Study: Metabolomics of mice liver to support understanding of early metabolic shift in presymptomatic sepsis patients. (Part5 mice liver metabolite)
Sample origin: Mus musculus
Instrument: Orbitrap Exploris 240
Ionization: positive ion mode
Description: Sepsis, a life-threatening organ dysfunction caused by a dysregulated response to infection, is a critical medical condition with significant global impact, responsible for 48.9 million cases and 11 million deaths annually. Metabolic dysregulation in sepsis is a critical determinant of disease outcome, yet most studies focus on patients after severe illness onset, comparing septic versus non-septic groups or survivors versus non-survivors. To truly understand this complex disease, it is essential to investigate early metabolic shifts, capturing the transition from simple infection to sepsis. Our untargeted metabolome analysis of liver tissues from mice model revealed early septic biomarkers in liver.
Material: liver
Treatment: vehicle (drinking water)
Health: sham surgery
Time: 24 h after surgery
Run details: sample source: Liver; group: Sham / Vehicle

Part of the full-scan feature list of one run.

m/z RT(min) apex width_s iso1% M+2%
335.134 7.14 5.0e5 3 - -
229.143 7.14 4.9e5 3 - -
844.208 7.14 4.4e5 5 - -
301.162 7.14 4.3e5 3 - -
864.314 7.14 3.6e5 3 - -
896.475 7.14 3.6e5 3 - -
863.515 7.14 3.5e5 3 - -
687.396 7.14 3.2e5 8 - -
740.269 7.14 2.8e5 5 - -
164.984 7.14 2.3e5 26 - -
698.148 7.15 1.2e6 3 - -
697.898 7.15 1.1e6 3 - -
229.227 7.15 7.9e5 3 - -
697.647 7.15 6.5e5 3 - -
724.399 7.15 4.0e5 3 - -
747.435 7.15 3.4e5 3 - -
621.877 7.15 3.1e5 3 - -
514.360 7.16 1.7e6 3 - -
750.518 7.16 1.6e6 3 - -
750.406 7.16 1.1e6 4 - -
675.466 7.16 1.0e6 3 - -
675.567 7.16 9.0e5 3 - -
675.366 7.16 8.7e5 3 - -
750.295 7.16 7.6e5 3 93 -
750.180 7.16 6.3e5 3 - -
716.499 7.16 6.1e5 3 - -
805.932 7.16 6.1e5 3 - -
790.176 7.16 5.4e5 3 - -
750.851 7.16 5.0e5 5 - -
750.740 7.16 5.0e5 3 - -
843.955 7.16 4.7e5 3 117 -
764.856 7.16 4.4e5 3 - -
819.264 7.16 4.2e5 3 - -
777.308 7.16 4.1e5 5 - -
688.471 7.16 4.0e5 3 - -
865.476 7.16 3.1e5 7 188 -
223.130 7.16 3.1e5 4 - -
169.122 7.16 2.9e5 11 - -
716.721 7.17 1.9e6 3 - -
716.832 7.17 1.6e6 5 - -
